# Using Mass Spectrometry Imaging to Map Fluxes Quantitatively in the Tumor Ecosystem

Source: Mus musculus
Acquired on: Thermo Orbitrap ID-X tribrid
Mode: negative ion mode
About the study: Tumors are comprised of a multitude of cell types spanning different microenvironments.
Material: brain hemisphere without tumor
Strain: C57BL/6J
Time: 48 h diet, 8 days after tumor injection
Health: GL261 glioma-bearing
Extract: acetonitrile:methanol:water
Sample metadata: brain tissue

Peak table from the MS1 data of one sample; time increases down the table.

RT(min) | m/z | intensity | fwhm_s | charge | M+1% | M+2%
7.43 | 361.007 | 3.8e3 | 13 | - | - | -
7.43 | 241.001 | 3.2e3 | 9 | - | - | -
7.43 | 154.947 | 2.9e3 | 13 | - | - | -
7.43 | 139.043 | 2.6e3 | 23 | - | - | -
7.43 | 121.041 | 2.4e3 | 9 | - | - | -
7.43 | 317.976 | 2.3e3 | 7 | - | - | -
7.43 | 245.028 | 2.1e3 | 7 | - | - | -
7.43 | 297.955 | 2.0e3 | 15 | - | - | -
7.43 | 239.998 | 2.0e3 | 9 | - | - | -
7.46 | 180.060 | 2.3e4 | 9 | - | - | -
7.46 | 149.009 | 1.1e4 | 8 | - | - | -
7.46 | 172.958 | 7.9e3 | 6 | - | - | -
7.46 | 134.047 | 7.0e3 | 11 | - | - | -
7.46 | 124.007 | 6.3e3 | 17 | - | - | -
7.46 | 122.907 | 5.1e3 | 13 | - | - | -
7.46 | 176.047 | 4.6e3 | 9 | - | - | -
7.46 | 453.080 | 4.2e3 | 9 | - | - | -
7.46 | 209.049 | 3.8e3 | 8 | - | - | -
7.46 | 136.043 | 3.7e3 | 19 | - | - | -
7.46 | 150.059 | 3.6e3 | 15 | - | - | -
7.46 | 135.040 | 2.8e3 | 25 | - | - | -
7.46 | 450.070 | 2.6e3 | 8 | - | - | -
7.46 | 356.862 | 2.6e3 | 21 | - | - | -
7.46 | 91.050 | 2.4e3 | 40 | - | - | -
7.46 | 221.012 | 2.2e3 | 13 | - | - | -
7.46 | 161.009 | 2.2e3 | 21 | - | - | -
7.46 | 152.986 | 2.1e3 | 9 | - | - | -
7.46 | 74.025 | 2.1e3 | 11 | - | - | -
7.50 | 207.015 | 3.2e4 | 13 | 1 | 5 | -
7.50 | 252.924 | 1.6e4 | 25 | - | - | -
7.50 | 253.057 | 1.2e4 | 9 | - | - | -
7.50 | 242.052 | 1.0e4 | 10 | - | - | -
7.50 | 312.891 | 6.5e3 | 25 | - | - | -
7.50 | 189.052 | 6.4e3 | 10 | - | - | -
7.50 | 191.020 | 4.7e3 | 19 | - | - | -
7.50 | 105.936 | 3.9e3 | 11 | - | - | -
7.50 | 454.084 | 3.5e3 | 8 | - | - | -
7.50 | 205.035 | 3.3e3 | 17 | - | - | -
7.50 | 452.077 | 3.0e3 | 9 | - | - | -
7.50 | 121.029 | 3.0e3 | 21 | - | - | -
7.50 | 451.074 | 2.7e3 | 8 | - | - | -
7.50 | 235.913 | 2.6e3 | 13 | - | - | -
7.50 | 355.010 | 2.5e3 | 13 | - | - | -
7.50 | 91.040 | 2.5e3 | 9 | - | - | -
7.50 | 213.035 | 2.3e3 | 11 | - | - | -
7.50 | 208.045 | 2.2e3 | 8 | - | - | -
7.50 | 107.934 | 2.1e3 | 21 | - | - | -
7.50 | 159.965 | 2.0e3 | 25 | - | - | -
7.50 | 193.065 | 2.0e3 | 10 | - | - | -
7.50 | 192.062 | 1.9e3 | 11 | - | - | -
7.50 | 467.036 | 1.8e3 | 8 | - | - | -
7.50 | 241.031 | 1.7e3 | 15 | - | - | -
7.50 | 449.066 | 1.7e3 | 8 | - | - | -
7.53 | 166.054 | 1.3e4 | 19 | - | - | -
7.53 | 128.035 | 1.1e4 | 21 | - | - | -
7.53 | 100.986 | 6.1e3 | 15 | - | - | -
7.53 | 93.019 | 4.1e3 | 13 | - | - | -
7.53 | 114.934 | 3.0e3 | 48 | - | - | -
7.53 | 147.030 | 2.7e3 | 12 | - | - | -
7.53 | 129.019 | 2.5e3 | 25 | - | - | -
7.53 | 119.035 | 2.4e3 | 12 | - | - | -
7.53 | 90.971 | 1.8e3 | 13 | - | - | -
7.53 | 87.045 | 1.6e3 | 40 | - | - | -
7.56 | 180.061 | 3.2e4 | 12 | - | - | -
7.56 | 174.041 | 2.6e4 | 10 | 1 | 15 | 24
7.56 | 178.054 | 2.3e4 | 13 | - | - | -
7.56 | 177.051 | 1.1e4 | 13 | - | - | -
7.56 | 89.024 | 1.0e4 | 28 | - | - | -
7.56 | 83.025 | 6.7e3 | 12 | - | - | -
7.56 | 117.929 | 5.7e3 | 17 | - | - | -
7.56 | 151.063 | 4.5e3 | 15 | - | - | -
7.56 | 115.004 | 3.3e3 | 19 | - | - | -
7.56 | 149.056 | 2.2e3 | 17 | - | - | -
7.56 | 78.967 | 2.1e3 | 23 | - | - | -
7.56 | 130.051 | 1.8e3 | 21 | - | - | -
7.56 | 292.043 | 1.7e3 | 8 | - | - | -
7.56 | 130.062 | 1.7e3 | 13 | - | - | -
7.56 | 100.926 | 1.7e3 | 48 | - | - | -
7.59 | 154.947 | 2.3e4 | 12 | - | - | -
7.59 | 134.047 | 1.1e4 | 15 | 1 | 11 | -
7.59 | 96.977 | 9.9e3 | 12 | - | - | -
7.59 | 88.040 | 7.7e3 | 17 | - | - | -
7.59 | 118.918 | 5.3e3 | 15 | - | - | -
7.59 | 98.025 | 4.8e3 | 12 | - | - | -
7.59 | 330.902 | 4.4e3 | 27 | - | - | -
7.59 | 172.001 | 3.8e3 | 15 | - | - | -
7.59 | 102.056 | 3.7e3 | 23 | - | - | -
7.59 | 74.025 | 3.6e3 | 29 | - | - | -
7.59 | 155.947 | 2.4e3 | 8 | - | - | -
7.59 | 238.911 | 2.3e3 | 14 | - | - | -
7.59 | 289.033 | 2.2e3 | 10 | - | - | -
7.59 | 291.040 | 2.0e3 | 10 | - | - | -
7.59 | 256.896 | 1.6e3 | 37 | - | - | -
7.62 | 241.012 | 1.5e4 | 12 | - | - | -
7.62 | 193.035 | 1.4e4 | 12 | - | - | -
7.62 | 231.135 | 1.1e4 | 10 | - | - | -
7.62 | 221.030 | 1.0e4 | 12 | - | - | -
7.62 | 179.020 | 8.6e3 | 6 | - | - | -
7.62 | 75.962 | 6.9e3 | 10 | - | - | -
7.62 | 123.902 | 6.8e3 | 25 | - | - | -
7.62 | 105.936 | 6.0e3 | 15 | - | - | -
7.62 | 327.070 | 5.0e3 | 12 | - | - | -
7.62 | 85.029 | 4.6e3 | 34 | - | - | -
7.62 | 94.983 | 4.6e3 | 14 | - | - | -
7.62 | 178.051 | 4.5e3 | 13 | - | - | -
7.62 | 196.929 | 4.2e3 | 35 | - | - | -
7.62 | 118.951 | 4.1e3 | 27 | - | - | -
7.62 | 180.952 | 4.0e3 | 25 | - | - | -
7.62 | 266.088 | 3.3e3 | 10 | - | - | -
7.62 | 296.056 | 3.3e3 | 14 | - | - | -
7.62 | 107.934 | 2.6e3 | 15 | - | - | -
7.62 | 170.997 | 2.4e3 | 33 | - | - | -
7.62 | 125.899 | 2.1e3 | 27 | - | - | -
7.62 | 97.041 | 2.1e3 | 56 | - | - | -
7.62 | 348.912 | 1.9e3 | 19 | - | - | -
7.62 | 175.025 | 1.8e3 | 31 | - | - | -
7.62 | 294.916 | 1.8e3 | 44 | - | - | -
7.62 | 160.949 | 1.6e3 | 15 | - | - | -
7.66 | 112.052 | 2.1e4 | 27 | - | - | -
7.66 | 126.905 | 1.9e4 | 52 | - | - | -
7.66 | 112.986 | 1.8e4 | 170 | - | - | -
7.66 | 95.980 | 1.6e4 | 50 | 1 | 15 | -
7.66 | 579.094 | 1.2e4 | 12 | - | - | -
7.66 | 570.065 | 1.0e4 | 10 | - | - | -
7.66 | 577.087 | 9.3e3 | 12 | - | - | -
7.66 | 100.986 | 8.9e3 | 15 | - | - | -
7.66 | 578.090 | 8.9e3 | 12 | - | - | -
7.66 | 576.085 | 7.6e3 | 12 | - | - | -
7.66 | 580.097 | 7.5e3 | 12 | - | - | -
7.66 | 568.057 | 6.9e3 | 12 | - | - | -
7.66 | 574.078 | 6.6e3 | 14 | - | - | -
7.66 | 565.048 | 4.6e3 | 12 | 1 | 46 | -
7.66 | 158.944 | 4.0e3 | 37 | - | - | -
7.66 | 136.962 | 3.7e3 | 29 | - | - | -
7.66 | 116.035 | 3.3e3 | 15 | - | - | -
7.66 | 567.055 | 3.1e3 | 10 | - | - | -
7.66 | 145.014 | 3.0e3 | 27 | - | - | -
7.66 | 192.911 | 2.7e3 | 50 | - | - | -
7.66 | 221.060 | 2.5e3 | 10 | - | - | -
7.66 | 314.890 | 2.5e3 | 42 | - | - | -
7.66 | 285.030 | 2.4e3 | 10 | - | - | -
7.66 | 103.999 | 2.1e3 | 58 | - | - | -
7.66 | 131.035 | 2.0e3 | 36 | - | - | -
7.66 | 325.064 | 1.8e3 | 10 | - | - | -
7.66 | 155.002 | 1.7e3 | 52 | - | - | -
7.66 | 105.019 | 1.7e3 | 17 | - | - | -
7.69 | 93.001 | 2.8e4 | 23 | - | - | -
7.69 | 575.080 | 6.2e3 | 12 | - | - | -
7.69 | 569.061 | 4.9e3 | 12 | - | - | -
7.69 | 179.058 | 4.9e3 | 23 | - | - | -
7.69 | 362.039 | 4.1e3 | 8 | - | - | -
7.69 | 593.050 | 3.2e3 | 10 | - | - | -
7.69 | 125.900 | 3.0e3 | 33 | - | - | -
7.69 | 149.046 | 2.5e3 | 19 | - | - | -
7.69 | 129.056 | 1.7e3 | 12 | - | - | -
7.72 | 362.042 | 7.4e3 | 12 | - | - | -
7.72 | 92.022 | 7.0e3 | 23 | - | - | -
7.72 | 118.918 | 5.0e3 | 21 | - | - | -
7.72 | 121.029 | 3.6e3 | 111 | - | - | -
7.72 | 183.030 | 2.6e3 | 10 | - | - | -
7.72 | 162.982 | 2.5e3 | 17 | - | - | -
7.72 | 387.043 | 1.7e3 | 8 | - | - | -
7.72 | 84.009 | 1.7e3 | 44 | - | - | -
7.75 | 366.064 | 2.6e4 | 12 | - | - | -
7.75 | 365.061 | 2.3e4 | 10 | - | - | -
7.75 | 384.033 | 1.5e4 | 12 | 1 | 15 | -
7.75 | 370.077 | 1.1e4 | 12 | 1 | 39 | -
7.75 | 460.028 | 8.8e3 | 12 | - | - | -
7.75 | 83.025 | 6.9e3 | 21 | - | - | -
7.75 | 389.049 | 5.9e3 | 12 | 1 | 30 | 29
7.75 | 440.028 | 5.5e3 | 12 | - | - | -
7.75 | 482.010 | 4.4e3 | 12 | - | - | -
7.75 | 406.015 | 3.9e3 | 10 | - | - | -
7.75 | 465.045 | 3.9e3 | 10 | 1 | 20 | -
7.75 | 281.249 | 3.8e3 | 54 | 1 | 22 | -
7.75 | 363.047 | 3.3e3 | 10 | - | - | -
7.75 | 725.108 | 3.0e3 | 8 | - | - | -
7.75 | 284.268 | 3.0e3 | 48 | - | - | -
7.75 | 116.035 | 2.6e3 | 17 | - | - | -
7.75 | 445.045 | 2.5e3 | 10 | - | - | -
7.75 | 730.126 | 2.5e3 | 8 | - | - | -
7.75 | 154.965 | 2.3e3 | 15 | - | - | -
7.75 | 111.020 | 2.3e3 | 25 | - | - | -
7.75 | 259.013 | 2.2e3 | 10 | - | - | -
7.75 | 411.031 | 2.1e3 | 14 | - | - | -
7.75 | 227.202 | 2.1e3 | 37 | - | - | -
7.75 | 124.040 | 2.1e3 | 27 | - | - | -
7.75 | 519.995 | 1.9e3 | 12 | - | - | -
7.75 | 388.046 | 1.9e3 | 8 | - | - | -
7.75 | 254.016 | 1.8e3 | 37 | - | - | -
7.75 | 538.016 | 1.7e3 | 8 | - | - | -
7.75 | 306.077 | 1.7e3 | 42 | - | - | -
7.75 | 267.072 | 1.7e3 | 44 | - | - | -
7.79 | 166.054 | 1.5e4 | 17 | - | - | -
7.79 | 87.009 | 6.0e3 | 19 | - | - | -
7.79 | 154.062 | 5.8e3 | 27 | - | - | -
7.79 | 178.051 | 5.0e3 | 10 | - | - | -
7.79 | 194.940 | 3.7e3 | 21 | - | - | -
7.79 | 236.953 | 2.4e3 | 37 | - | - | -
7.79 | 311.093 | 2.0e3 | 42 | - | - | -
